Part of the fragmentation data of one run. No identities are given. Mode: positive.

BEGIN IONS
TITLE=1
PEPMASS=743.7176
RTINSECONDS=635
405.1750 7
406.0855 6
407.1939 5
423.0964 9
435.1243 66
436.1321 22
453.1319 40
454.0912 11
694.5113 5
694.7648 9
695.3650 100
695.8561 11
696.3568 31
706.0222 5
707.3661 24
708.2247 7
723.2488 13
724.1591 8
724.4058 7
724.8654 8
725.4048 33
726.3092 8
END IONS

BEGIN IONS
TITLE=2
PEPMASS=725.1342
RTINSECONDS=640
405.0269 17
417.0572 13
421.1031 13
423.0947 21
433.0866 54
434.0380 16
435.0748 68
436.1102 13
439.0952 20
451.1504 48
452.0970 21
453.1067 43
469.1090 52
470.1500 14
687.4289 15
688.5242 18
693.3403 21
694.3436 15
695.3364 38
705.4350 100
706.4606 41
707.4888 16
END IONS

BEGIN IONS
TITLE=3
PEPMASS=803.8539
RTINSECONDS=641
405.1463 8
421.1324 29
422.1541 17
433.1240 33
434.1270 11
439.1234 24
451.1385 100
452.1457 18
469.1245 67
470.1768 22
549.1249 9
567.1813 18
687.3405 10
705.5259 89
706.4368 36
723.4762 77
724.4809 35
772.8844 9
773.3499 44
774.3909 21
785.3469 58
786.2739 11
END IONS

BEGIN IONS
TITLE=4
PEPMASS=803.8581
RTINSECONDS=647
393.0219 10
421.1040 28
433.1114 23
439.0983 21
451.1136 100
452.1343 26
453.1259 11
469.1467 83
470.1239 19
549.1535 11
567.1794 19
687.4407 16
705.4581 69
706.4401 31
722.4878 8
723.4745 74
724.4144 34
745.3215 9
773.3877 57
774.4276 18
785.3886 68
786.4095 28
END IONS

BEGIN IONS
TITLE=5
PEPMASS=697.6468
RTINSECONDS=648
277.0895 5
399.1004 4
405.1313 10
406.1521 3
417.1177 10
418.1842 5
423.1516 13
424.1370 4
435.1190 100
436.1027 21
453.1119 56
454.0944 14
649.3298 3
661.4573 5
666.9563 5
667.3417 15
677.3658 3
678.1268 4
678.5009 5
678.9938 7
679.3865 16
680.4559 4
END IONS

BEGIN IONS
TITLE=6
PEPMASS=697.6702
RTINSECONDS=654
251.0369 3
277.0896 3
377.0864 3
399.0854 3
400.1701 3
405.1028 8
417.1126 11
418.1363 6
423.1383 9
435.1387 100
436.0963 24
453.0924 61
454.1259 15
661.3925 8
662.4954 3
667.0734 3
667.3203 6
668.2966 3
678.4229 5
679.0257 5
679.4291 16
680.4116 5
END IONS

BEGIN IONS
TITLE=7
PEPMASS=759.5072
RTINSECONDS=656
251.1200 3
277.0236 4
393.0485 3
399.0634 5
409.1165 14
410.1451 8
417.1316 15
418.1000 4
423.0653 2
435.1287 100
436.1133 20
453.0671 28
454.1344 9
643.3640 5
661.4054 17
662.3448 5
678.4094 7
678.6933 3
678.9551 6
679.3354 46
680.1789 11
680.4191 7
END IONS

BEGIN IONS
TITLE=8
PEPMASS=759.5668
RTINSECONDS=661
251.0507 9
277.0475 6
304.9417 6
341.0416 4
391.0143 4
393.1590 4
399.1255 5
405.1099 5
409.0817 23
417.0738 9
435.0800 100
436.0450 12
453.0903 26
454.1144 5
625.4838 5
643.4632 9
661.3850 12
678.2853 17
679.0911 16
679.4102 51
679.9968 8
680.4007 20
END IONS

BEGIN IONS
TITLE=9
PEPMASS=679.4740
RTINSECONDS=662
264.9610 12
295.0818 12
399.1299 14
405.0617 21
406.2036 12
408.0730 11
417.0598 56
418.1086 17
419.1215 10
435.0927 100
436.2030 18
453.1476 11
454.0745 11
517.2389 38
518.1742 11
597.0324 26
597.3160 12
598.1876 10
643.4005 19
661.2864 98
662.4066 29
677.4444 15
END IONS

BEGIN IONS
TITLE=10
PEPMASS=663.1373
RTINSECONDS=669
218.1048 5
218.9767 4
265.9280 3
290.9594 5
335.9697 84
337.0341 13
337.9375 6
354.0233 10
449.0251 33
449.9215 4
543.2508 54
544.3464 12
545.3377 5
549.1732 100
550.1653 35
551.2021 4
575.1129 4
607.4230 3
626.2128 3
643.2402 4
643.4546 3
645.3359 6
END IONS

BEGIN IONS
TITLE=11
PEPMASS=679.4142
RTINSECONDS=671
269.0240 26
269.9839 26
293.0201 40
365.1815 26
377.0280 29
406.1286 25
417.1119 100
417.8357 30
435.0319 98
436.0536 42
453.3258 39
465.1191 33
501.2430 26
578.1697 25
620.0989 39
620.4344 25
621.2991 52
660.3926 51
661.0765 47
661.3230 67
663.0255 25
677.3668 26
END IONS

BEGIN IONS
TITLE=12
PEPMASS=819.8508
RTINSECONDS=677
409.1613 7
419.1395 6
437.1410 11
449.1001 42
450.0932 8
467.1074 100
468.1509 22
485.1104 39
486.1297 13
565.1637 12
566.1510 7
693.5028 5
703.4648 10
704.3524 5
721.4489 38
722.2383 5
722.4834 15
739.5017 91
740.5073 39
801.1950 8
801.4252 13
802.4412 8
END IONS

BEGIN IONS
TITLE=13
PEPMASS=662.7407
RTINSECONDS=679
218.1468 50
223.0234 39
268.9596 64
335.9155 82
340.8990 66
344.0217 39
350.8657 45
368.9282 37
377.1801 44
417.0310 63
479.0609 38
479.2585 42
480.0539 38
480.2414 89
495.1821 44
523.1731 61
544.3009 50
578.9284 53
581.1782 85
607.3823 100
640.2407 61
646.3967 71
END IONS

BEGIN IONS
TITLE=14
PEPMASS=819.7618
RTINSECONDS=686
238.0842 11
393.1616 11
448.9319 12
449.1773 23
450.1067 16
467.0558 30
485.1334 13
598.1158 10
682.3189 10
708.0220 11
721.3919 37
738.3488 25
739.4387 100
739.9714 16
740.4410 37
773.4448 16
783.3539 24
800.5042 10
801.3661 40
801.5988 10
802.3108 9
803.1551 10
END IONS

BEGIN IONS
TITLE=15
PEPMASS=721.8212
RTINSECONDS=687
244.8344 22
373.1152 23
405.0723 30
416.9572 32
430.9755 35
432.9628 24
435.0627 100
437.1002 29
449.0761 51
451.0237 26
460.7096 22
468.0754 20
525.0667 25
638.0730 34
640.3055 30
673.1843 36
693.3129 20
702.4202 44
703.3941 51
704.3589 57
705.4290 36
705.5825 20
END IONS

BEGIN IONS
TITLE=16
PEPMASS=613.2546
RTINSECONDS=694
216.9908 5
242.7722 5
306.9764 11
316.9594 7
376.0841 6
377.1151 5
378.2336 12
394.1783 5
411.0272 6
411.3396 6
415.0004 12
425.3344 5
471.8725 4
517.3044 8
523.2407 9
530.7128 5
531.0977 100
531.6401 8
532.1404 52
568.9595 4
578.2330 8
597.4034 11
END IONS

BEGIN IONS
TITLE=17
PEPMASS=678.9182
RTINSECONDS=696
265.0241 3
336.0244 11
337.0131 5
350.0078 3
417.1669 4
433.1082 8
434.1235 3
461.0697 17
462.0790 10
463.0491 7
549.1571 8
550.1636 3
563.2583 14
564.1858 8
597.1778 74
598.1838 32
599.1289 10
634.2963 3
658.5085 3
659.4703 3
676.3101 53
677.3990 100
END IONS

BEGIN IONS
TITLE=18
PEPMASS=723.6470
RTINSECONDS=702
313.1194 100
314.0980 22
392.9613 10
405.0984 5
423.0452 3
432.9294 4
435.1540 4
437.1289 2
441.9325 4
451.0731 8
453.0797 3
465.9749 4
606.0536 3
631.3517 3
642.2932 3
648.3463 3
692.5255 3
703.9401 3
704.4086 8
705.4686 18
706.4528 7
721.3979 6
END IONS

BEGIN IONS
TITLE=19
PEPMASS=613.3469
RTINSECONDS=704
221.7721 35
230.9592 26
261.0806 75
295.8658 29
304.1167 43
331.9287 49
333.7969 51
365.1160 29
379.1398 38
429.1157 23
452.0561 43
466.0528 29
473.2445 46
501.2093 30
508.2406 23
513.1155 27
529.6786 27
531.0117 32
541.2720 25
567.4840 32
568.4075 26
595.4011 100
END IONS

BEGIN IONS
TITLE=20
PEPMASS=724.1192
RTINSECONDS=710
277.1006 5
313.1472 15
397.1483 6
399.1119 6
405.1185 16
415.0922 16
417.1077 16
423.0810 16
433.1091 24
434.0936 6
435.1287 100
451.1048 21
452.1190 6
453.1058 55
687.4207 11
688.5842 6
689.4875 10
695.0228 9
695.4009 9
705.4574 24
706.2432 7
707.4328 23
END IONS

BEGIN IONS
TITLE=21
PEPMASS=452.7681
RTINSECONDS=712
172.1506 7
184.0645 6
252.9592 3
264.9485 3
267.0118 3
281.1362 4
295.0871 5
304.8287 4
311.1392 4
312.2406 100
313.2702 27
366.9936 5
378.9070 5
399.0634 7
405.1677 13
417.0045 12
418.1581 4
423.0265 10
424.0594 5
424.8343 3
435.0892 55
436.0406 8
END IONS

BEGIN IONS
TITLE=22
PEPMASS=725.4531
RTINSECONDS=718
251.0641 4
295.0978 3
395.1349 3
399.1345 4
405.1691 12
406.0726 4
407.1152 4
417.0911 18
418.0721 3
423.1165 11
435.1305 100
436.1371 23
453.0893 60
454.1726 7
689.4525 10
695.0027 5
695.3681 7
696.1929 3
706.2659 3
707.1446 8
707.4420 20
708.5095 8
END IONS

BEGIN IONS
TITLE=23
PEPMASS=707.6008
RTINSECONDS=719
251.0489 4
253.1415 4
277.0385 5
295.1107 5
305.1133 4
377.0874 9
399.1176 18
400.1448 4
405.1402 13
406.1069 3
417.1259 64
418.1305 14
419.1231 4
423.1115 6
435.1021 100
436.0826 26
453.1035 17
631.3515 8
671.3257 6
672.4457 5
689.3404 77
690.4592 21
END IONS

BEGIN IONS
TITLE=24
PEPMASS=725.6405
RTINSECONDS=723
279.0989 4
361.1987 3
377.0598 4
395.1274 5
399.1432 6
405.0841 12
406.1427 5
417.1118 11
418.1119 6
423.1353 10
424.2224 3
435.1218 100
436.1215 23
453.1180 68
454.0979 14
689.4353 8
695.2245 6
705.4167 4
706.5848 3
707.0901 6
707.4676 17
708.4580 4
END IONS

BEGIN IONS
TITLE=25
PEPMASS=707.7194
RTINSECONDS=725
251.0916 4
265.1057 4
277.0581 4
295.1346 6
377.0957 9
389.1252 4
399.1158 15
400.1577 7
405.1192 13
417.1469 49
418.1749 15
423.1680 6
435.1037 100
436.1009 19
453.0747 16
454.1635 4
631.3321 6
671.4974 5
688.6163 6
689.3900 81
690.1623 12
690.4117 18
END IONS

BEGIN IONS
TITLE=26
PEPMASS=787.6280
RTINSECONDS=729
251.0880 5
277.1092 4
393.1117 7
399.1249 4
405.1627 6
409.1436 15
410.1944 4
417.1542 12
423.1178 3
435.1165 100
436.1250 29
453.0983 29
454.0824 7
645.4643 3
671.3945 7
689.4327 19
690.0209 3
690.2575 4
690.5132 3
706.8132 10
707.3776 72
708.3560 19
END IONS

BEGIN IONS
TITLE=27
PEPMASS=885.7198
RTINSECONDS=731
417.1399 38
435.1012 100
436.0597 34
453.0894 26
689.5005 41
707.3387 24
723.2366 19
724.9639 24
725.3828 50
726.2826 21
726.5521 32
803.0803 18
805.5263 33
806.5026 40
806.7197 23
807.0175 80
807.2775 40
807.5596 30
808.0573 18
867.5057 17
880.4752 16
882.5992 19
END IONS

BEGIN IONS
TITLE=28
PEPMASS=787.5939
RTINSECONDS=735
251.0674 5
275.1297 3
277.0628 4
393.0854 4
399.1392 3
409.1079 20
410.1365 5
417.1250 12
435.1070 100
436.1052 26
453.0929 26
454.1783 5
551.1339 3
671.5043 7
672.4083 4
689.4540 16
690.3861 6
706.3887 5
707.3192 51
707.5300 10
708.3984 16
769.5019 2
END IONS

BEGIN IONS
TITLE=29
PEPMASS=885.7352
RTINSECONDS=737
295.0805 11
377.1962 15
405.1411 18
417.0818 30
435.1347 100
436.1958 21
453.1268 23
689.4229 45
690.4232 13
707.3316 28
725.1203 32
725.3431 34
726.3063 15
803.4354 12
805.5303 18
806.2275 15
806.4790 18
806.7742 13
807.1588 40
859.3049 15
867.6161 16
879.5891 13
END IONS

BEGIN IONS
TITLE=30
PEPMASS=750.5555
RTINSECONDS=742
224.0910 3
445.1178 70
446.0995 20
668.3070 100
669.2221 23
END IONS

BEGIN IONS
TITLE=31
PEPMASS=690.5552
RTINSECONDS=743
194.9681 11
234.9659 10
265.0374 36
265.9567 10
267.0606 16
317.0291 9
331.0496 10
363.0386 12
399.1159 34
400.1140 10
417.1148 100
418.0558 34
419.0728 28
435.1196 65
436.0659 24
462.0599 73
477.0753 17
576.2256 66
591.2407 14
671.0185 23
671.4954 41
672.4601 28
END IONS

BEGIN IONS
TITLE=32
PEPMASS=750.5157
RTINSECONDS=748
224.0015 2
279.1426 2
399.0964 4
427.1735 4
445.0902 63
446.0732 25
667.2305 5
667.5273 9
667.8703 20
668.3071 100
668.9449 12
669.3042 21
671.5959 6
677.3983 4
710.2065 2
733.7495 2
END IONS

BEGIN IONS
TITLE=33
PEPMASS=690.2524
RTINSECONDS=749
235.0753 6
265.0554 35
266.0043 11
267.0299 5
277.0317 6
279.0839 8
399.0804 30
400.1281 8
401.0453 6
417.0891 100
418.1140 29
419.0402 9
435.0315 35
435.2126 6
436.0999 10
437.0930 6
462.0356 5
550.4104 9
607.0713 6
631.4279 7
671.4690 30
672.4270 11
END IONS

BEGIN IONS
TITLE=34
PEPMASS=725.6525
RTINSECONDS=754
251.1021 4
277.0870 2
399.2277 2
405.0995 11
406.0837 3
417.1061 14
418.1141 5
423.0590 6
424.0192 3
435.1082 100
436.1146 23
453.1031 60
454.1218 14
689.5038 7
690.4597 3
694.8113 2
695.3428 10
696.3723 2
706.2018 3
706.6689 3
707.2653 13
707.4894 6
END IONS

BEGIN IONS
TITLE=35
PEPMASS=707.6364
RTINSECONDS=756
251.1069 10
263.0970 7
275.1075 6
295.0234 9
377.1044 8
399.1474 27
400.1757 6
405.0931 19
417.1054 71
418.0995 18
423.1349 6
427.9881 7
434.7931 9
435.1144 92
436.0744 36
453.0374 17
631.4680 8
671.4777 11
688.1290 6
688.4120 6
689.4374 100
690.2948 30
END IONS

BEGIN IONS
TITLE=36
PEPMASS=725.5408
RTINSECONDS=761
251.0290 4
265.1485 5
295.0609 3
377.0828 4
393.1391 4
405.1450 11
406.1250 5
417.1072 13
423.1449 9
424.1191 3
435.0979 100
436.1119 30
453.0881 65
454.1174 13
689.5194 4
690.4779 3
695.2756 6
706.3746 4
706.6763 3
707.0544 11
707.5130 11
708.2691 4
END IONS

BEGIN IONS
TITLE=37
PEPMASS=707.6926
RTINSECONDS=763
263.0513 6
267.0812 5
269.0106 7
295.0198 7
377.0945 10
391.0394 4
399.1324 25
405.1342 15
406.2162 6
417.0993 43
418.1397 12
435.0909 100
436.0965 26
453.1129 16
631.3615 8
632.2227 6
671.4518 13
672.4608 4
688.1959 5
688.6665 7
689.4261 65
690.3274 33
END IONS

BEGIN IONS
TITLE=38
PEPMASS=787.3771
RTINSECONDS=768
277.0720 4
393.0219 6
399.1035 3
405.2032 3
409.1054 14
410.0732 5
417.1218 10
419.0993 4
435.1069 100
436.0582 18
437.1181 3
453.1141 29
454.0769 4
671.3439 4
672.4654 7
688.9047 4
689.4334 11
690.4807 4
706.7490 5
707.4008 51
707.9078 3
708.2737 7
END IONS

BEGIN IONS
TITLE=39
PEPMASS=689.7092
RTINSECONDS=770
265.0438 31
265.9569 11
268.9032 10
332.9670 9
399.0209 18
400.0791 9
408.0922 9
408.9594 9
417.0580 100
418.0841 22
419.1585 16
420.0999 11
435.0565 32
435.9980 11
505.1518 9
587.9285 8
611.3369 9
621.4467 9
670.5045 10
671.3536 49
672.5438 8
673.3940 22
END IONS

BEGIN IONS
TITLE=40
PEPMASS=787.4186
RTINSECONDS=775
393.1393 11
409.1483 16
417.0922 13
435.0786 100
436.1333 29
453.0866 18
489.0933 6
497.0957 6
505.2122 7
529.2063 12
531.2245 12
671.5713 6
672.3421 6
689.0709 7
689.5031 9
690.4435 9
707.3969 48
708.0731 8
708.4207 19
768.6555 7
769.6192 14
770.3058 6
END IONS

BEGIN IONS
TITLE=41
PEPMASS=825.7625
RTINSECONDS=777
418.0679 17
475.0796 28
541.2366 35
543.1841 26
545.2856 19
553.2057 93
571.2751 31
643.3835 26
689.4973 35
697.5815 26
707.5242 91
708.4412 29
744.3621 19
747.6006 53
765.5182 100
766.4662 38
767.5154 81
795.5485 22
796.4875 23
806.4023 28
807.5074 38
808.5684 22
END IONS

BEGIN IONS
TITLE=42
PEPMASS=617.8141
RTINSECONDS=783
213.1570 68
320.1301 85
336.2296 75
337.1468 43
351.9907 97
393.1486 58
400.2719 35
401.0528 50
402.0216 42
446.9902 44
449.0085 79
451.0532 53
451.2756 79
457.1781 42
464.2094 88
535.0723 42
536.0854 55
544.0537 52
559.0859 73
585.5223 56
598.4307 100
600.1931 60
END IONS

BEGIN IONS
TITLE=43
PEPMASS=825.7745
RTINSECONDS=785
505.2143 65
543.1897 92
545.1202 32
571.2874 44
643.5162 28
697.4916 25
699.5577 27
706.4212 43
707.4585 43
725.3041 27
728.4706 31
736.4905 29
743.1984 50
765.5095 100
766.4973 49
767.5251 59
769.8655 25
778.9283 25
806.4587 47
808.3785 27
809.5681 53
824.1158 29
END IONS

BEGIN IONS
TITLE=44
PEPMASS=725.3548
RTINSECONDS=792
250.9607 15
270.7720 12
311.2057 15
392.9612 17
405.0009 13
417.1951 22
435.0712 100
436.0982 31
442.8350 19
453.0445 75
471.2349 26
556.1682 22
557.0531 16
564.3969 12
642.0939 18
643.1467 20
668.2125 18
677.3356 15
696.0348 12
705.5475 18
706.3250 16
707.4514 31
END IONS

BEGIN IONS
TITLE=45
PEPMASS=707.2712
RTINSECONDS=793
208.0842 37
240.1469 25
265.0041 27
366.0879 39
376.9910 26
400.2109 38
410.8031 25
417.0243 47
434.9373 36
435.0785 38
453.1476 26
625.2437 24
626.1907 50
631.3459 37
635.4318 25
662.4592 23
677.0858 36
687.5364 32
689.4450 100
690.4557 98
693.1982 34
705.5240 37
END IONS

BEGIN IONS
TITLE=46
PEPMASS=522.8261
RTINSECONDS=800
184.9589 2
266.0532 5
269.0218 3
270.1908 100
271.2366 16
272.2714 2
296.0380 3
298.1782 69
299.1891 10
300.2093 4
355.3026 2
391.0528 2
505.3969 6
END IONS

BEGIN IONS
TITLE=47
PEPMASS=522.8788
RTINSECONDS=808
250.9597 33
270.2013 100
271.0906 27
298.1122 31
299.2316 96
316.0425 2
430.2817 40
441.1793 24
444.8033 44
480.3029 20
503.2719 21
505.2701 5
506.3348 13
END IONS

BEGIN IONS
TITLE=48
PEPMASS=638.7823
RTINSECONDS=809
239.0219 4
263.9281 5
283.0989 74
284.0796 5
302.0712 14
311.1820 100
311.9594 8
312.1923 5
332.0217 5
339.0530 5
356.2090 6
356.9597 11
399.0222 5
452.0844 12
481.0530 8
539.2725 6
549.4045 11
559.0530 14
579.2139 6
603.3476 10
620.3663 7
621.4711 10
END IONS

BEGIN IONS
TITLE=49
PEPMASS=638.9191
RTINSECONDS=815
271.2737 50
282.1467 45
283.1335 62
328.9602 100
356.9279 26
370.0846 51
386.8974 44
397.9596 28
438.0851 51
453.2094 42
505.2422 28
553.1784 41
557.0551 46
558.1400 23
579.2764 53
596.6154 36
607.4833 75
620.5222 59
621.2461 26
622.1544 50
623.3345 24
637.2734 65
END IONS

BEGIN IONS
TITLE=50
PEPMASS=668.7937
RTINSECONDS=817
283.1794 33
310.8538 100
311.1927 68
329.1155 59
331.0439 62
332.9592 36
374.0530 31
404.9908 42
419.0073 32
442.9281 73
463.1466 31
467.1466 33
477.3027 36
517.2720 60
524.3063 44
551.3033 32
560.2093 41
593.3090 65
597.3034 33
624.3967 36
650.6707 39
651.4037 70
END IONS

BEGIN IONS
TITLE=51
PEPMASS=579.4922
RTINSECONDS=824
184.9906 17
199.1153 18
217.0215 25
230.0217 16
259.0210 36
279.0222 13
297.0850 29
299.0107 33
305.0521 12
320.8651 11
324.9593 47
420.2723 43
469.0530 17
506.1231 100
507.1523 70
508.2566 58
508.9284 39
523.5535 20
534.3022 14
548.2403 35
560.2405 23
577.4575 7
END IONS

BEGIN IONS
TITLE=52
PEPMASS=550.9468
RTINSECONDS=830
180.9591 17
287.1784 61
296.2719 16
298.3571 100
299.1349 41
300.2717 16
394.0164 5
466.9904 20
468.2906 2
483.8337 22
549.3026 10
END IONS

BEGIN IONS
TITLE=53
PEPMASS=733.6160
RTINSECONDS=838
309.2031 61
333.0533 43
354.7400 31
467.9590 32
479.1432 43
496.0222 68
507.0274 41
531.2725 44
553.4594 43
554.3029 22
563.3685 28
603.4279 33
606.3966 44
650.3719 27
651.2362 79
652.2717 30
654.1813 100
666.3990 20
679.2407 29
685.0026 42
686.3052 33
714.4276 28
END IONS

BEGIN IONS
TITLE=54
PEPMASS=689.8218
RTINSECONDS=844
216.1156 19
321.2090 30
332.8029 20
344.9604 27
405.1472 28
410.9919 47
433.9278 24
435.0842 21
516.0419 24
517.2087 18
518.4276 17
537.3036 23
576.0524 20
606.2507 37
606.9608 18
607.3347 81
608.2860 31
609.1582 100
610.4872 27
622.3337 25
653.3356 17
672.1472 29
END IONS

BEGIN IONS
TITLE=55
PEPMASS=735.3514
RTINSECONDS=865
385.1223 33
386.0291 9
501.2061 100
502.2184 37
502.9497 5
518.1821 5
519.1363 84
519.6855 5
519.8987 13
520.1462 15
520.3395 7
521.1840 8
533.1255 5
534.1058 9
652.3195 7
653.2928 80
653.9073 13
654.3763 42
655.2233 18
655.5496 7
731.3763 8
733.4954 6
END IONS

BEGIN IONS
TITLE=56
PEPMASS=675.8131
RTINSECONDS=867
284.9332 26
333.0379 11
388.9046 63
390.0175 25
390.9595 13
418.9506 37
420.1160 11
434.1159 11
436.7715 10
541.1763 100
553.3350 12
556.3482 14
560.2719 12
588.3969 17
592.3187 10
630.4130 14
633.3654 16
646.4279 10
647.4905 15
657.3445 21
658.2675 18
659.4280 14
END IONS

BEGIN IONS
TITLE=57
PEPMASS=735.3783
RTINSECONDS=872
239.1466 25
260.9907 26
314.9343 15
316.0853 32
387.0536 24
453.2049 15
501.1752 27
502.2299 27
532.3035 24
533.2434 22
607.4420 18
645.4593 20
653.1819 31
654.1144 100
655.3187 24
675.3038 37
676.4285 20
682.3345 18
689.5221 19
711.6472 46
715.6688 22
733.4567 23
END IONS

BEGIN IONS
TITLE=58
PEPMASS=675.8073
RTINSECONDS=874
304.9609 50
351.1103 48
389.0849 27
399.2083 21
417.9591 18
448.2099 31
449.8997 41
477.1472 49
485.1469 100
491.4834 20
501.2732 48
511.1695 28
563.1781 77
564.2720 42
589.4285 51
593.2261 46
596.1777 18
614.2089 24
630.2745 40
656.6472 26
657.1485 23
659.5576 42
END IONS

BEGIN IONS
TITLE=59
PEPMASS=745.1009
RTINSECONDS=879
607.2075 9
608.0825 5
608.2636 3
609.0844 2
653.4245 4
663.3588 100
664.3685 56
665.2733 22
665.5345 3
675.3770 5
676.2339 2
676.5884 3
END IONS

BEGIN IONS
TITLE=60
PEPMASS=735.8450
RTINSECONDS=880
533.2264 6
635.3382 2
652.7675 4
653.3385 100
654.3544 62
655.3392 19
END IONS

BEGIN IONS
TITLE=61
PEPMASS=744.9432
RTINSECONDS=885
607.3007 13
608.1915 7
609.3009 3
663.3769 100
664.3870 45
665.2995 8
675.3585 2
END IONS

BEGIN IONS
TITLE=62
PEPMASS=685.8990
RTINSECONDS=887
219.0830 58
274.9907 24
282.0528 19
362.1450 15
384.0838 25
389.9590 19
397.1780 26
402.9058 16
428.1976 43
448.2102 50
485.0841 15
513.1429 49
515.1929 100
530.2720 46
577.2397 29
601.4602 20
602.2100 15
602.5569 15
604.1466 28
616.4213 52
653.2744 64
667.1805 16
END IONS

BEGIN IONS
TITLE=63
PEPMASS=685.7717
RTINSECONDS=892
202.9592 25
228.8990 41
234.9450 57
427.3025 23
428.1158 30
429.1817 33
430.2408 57
430.9905 32
431.9906 43
489.1501 27
513.1781 24
599.3955 16
601.2729 62
603.0728 35
603.2708 42
605.3957 19
613.2092 34
614.5217 42
616.4284 28
617.3968 62
653.4479 54
667.4593 100
END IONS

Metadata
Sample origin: Fungi
Instrument: amaZon X
Study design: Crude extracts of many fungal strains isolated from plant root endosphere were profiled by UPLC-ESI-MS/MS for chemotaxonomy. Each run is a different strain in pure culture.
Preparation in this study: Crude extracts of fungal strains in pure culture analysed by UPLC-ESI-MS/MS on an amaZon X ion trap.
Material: crude extract of pure fungal culture
Setting: root endosphere isolate
Method: UPLC-ESI-MS/MS, amaZon X
Project: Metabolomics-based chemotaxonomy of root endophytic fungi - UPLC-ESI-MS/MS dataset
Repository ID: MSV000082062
